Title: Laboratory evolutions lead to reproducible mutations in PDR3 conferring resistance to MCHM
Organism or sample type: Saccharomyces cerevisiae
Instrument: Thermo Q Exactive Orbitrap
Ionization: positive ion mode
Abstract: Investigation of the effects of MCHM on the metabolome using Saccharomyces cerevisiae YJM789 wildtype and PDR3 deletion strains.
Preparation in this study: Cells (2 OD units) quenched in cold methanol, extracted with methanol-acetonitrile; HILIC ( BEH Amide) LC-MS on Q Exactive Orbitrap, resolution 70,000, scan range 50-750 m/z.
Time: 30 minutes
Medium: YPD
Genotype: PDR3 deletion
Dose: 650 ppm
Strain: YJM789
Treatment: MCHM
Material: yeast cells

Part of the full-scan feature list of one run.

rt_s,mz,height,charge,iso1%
181,242.983,2.1e5,-,-
181,199.976,1.7e5,-,-
181,171.077,1.5e5,-,-
181,333.064,1.2e5,-,-
181,60.046,9.5e4,-,-
182,549.247,1.3e6,3,84
182,256.645,8.2e5,-,-
182,454.166,4.1e5,-,-
182,605.218,3.8e5,3,74
182,219.970,1.4e5,-,-
183,110.017,8.6e5,-,-
183,254.818,4.0e5,-,-
183,306.191,2.2e5,-,-
183,342.190,1.5e5,-,-
183,117.103,1.5e5,-,-
183,210.933,1.1e5,-,-
184,405.727,1.4e6,2,36
184,131.528,2.3e5,-,-
184,260.002,1.6e5,-,-
184,395.855,1.2e6,3,66
184,112.022,3.2e5,-,-
184,116.108,2.5e5,-,-
184,123.081,1.7e5,-,-
184,134.082,1.2e5,-,-
185,491.547,1.3e6,3,69
185,73.532,1.1e6,-,-
185,501.578,6.1e5,3,79
185,92.006,1.8e5,-,-
186,133.034,2.6e6,-,-
186,112.519,2.4e6,-,-
186,91.007,2.0e6,-,-
186,100.511,2.0e6,-,-
186,115.964,1.9e6,-,-
186,198.018,1.5e6,-,-
186,157.989,1.4e6,-,-
186,132.032,1.3e6,-,-
186,134.530,1.3e6,-,-
186,143.959,1.2e6,-,-
186,69.994,1.2e6,-,-
186,236.957,1.1e6,-,-
186,91.009,1.1e6,-,-
186,182.023,1.0e6,-,-
186,207.018,9.8e5,-,-
186,113.519,9.6e5,-,-
186,92.504,8.6e5,-,-
186,117.960,7.6e5,-,-
186,160.984,7.0e5,-,-
186,199.015,6.3e5,-,-
186,200.013,5.9e5,-,-
186,142.991,5.8e5,-,-
186,262.153,5.6e5,-,-
186,227.010,5.4e5,-,-
186,238.953,5.4e5,-,-
186,277.974,4.8e5,-,-
186,134.032,4.8e5,-,-
186,184.018,4.7e5,-,-
186,143.981,4.3e5,-,-
186,209.013,3.8e5,-,-
186,187.981,3.7e5,-,-
186,207.477,3.6e5,-,-
186,120.524,3.2e5,-,-
186,108.518,3.1e5,-,-
186,169.484,3.1e5,-,-
186,101.509,2.9e5,-,-
186,306.892,2.8e5,-,-
186,100.957,2.8e5,-,-
186,265.195,2.6e5,-,-
186,139.496,2.6e5,-,-
186,118.028,2.5e5,-,-
186,195.020,2.5e5,-,-
186,114.517,2.3e5,-,-
186,201.976,2.3e5,-,-
186,279.970,2.0e5,-,-
186,364.342,1.7e5,-,-
186,60.082,1.5e5,-,-
187,120.026,2.3e6,-,-
187,110.024,2.2e6,-,-
187,140.996,1.6e6,-,-
187,153.994,1.6e6,-,-
187,98.014,1.6e6,-,-
187,89.009,1.5e6,-,-
187,121.024,1.2e6,-,-
187,410.522,8.0e5,-,-
187,99.010,7.5e5,-,-
187,98.962,6.4e5,-,-
187,130.035,5.8e5,-,-
187,70.992,5.8e5,-,-
187,152.047,5.7e5,-,-
187,145.955,5.1e5,-,-
187,230.005,4.4e5,-,-
187,112.967,4.4e5,-,-
187,302.921,4.1e5,-,-
187,332.911,3.8e5,-,-
187,327.919,3.5e5,-,-
187,140.962,3.5e5,-,-
187,119.025,3.4e5,-,-
187,385.693,3.3e5,-,-
187,289.889,3.0e5,-,-
187,252.121,2.2e5,-,-
187,233.960,1.9e5,-,-
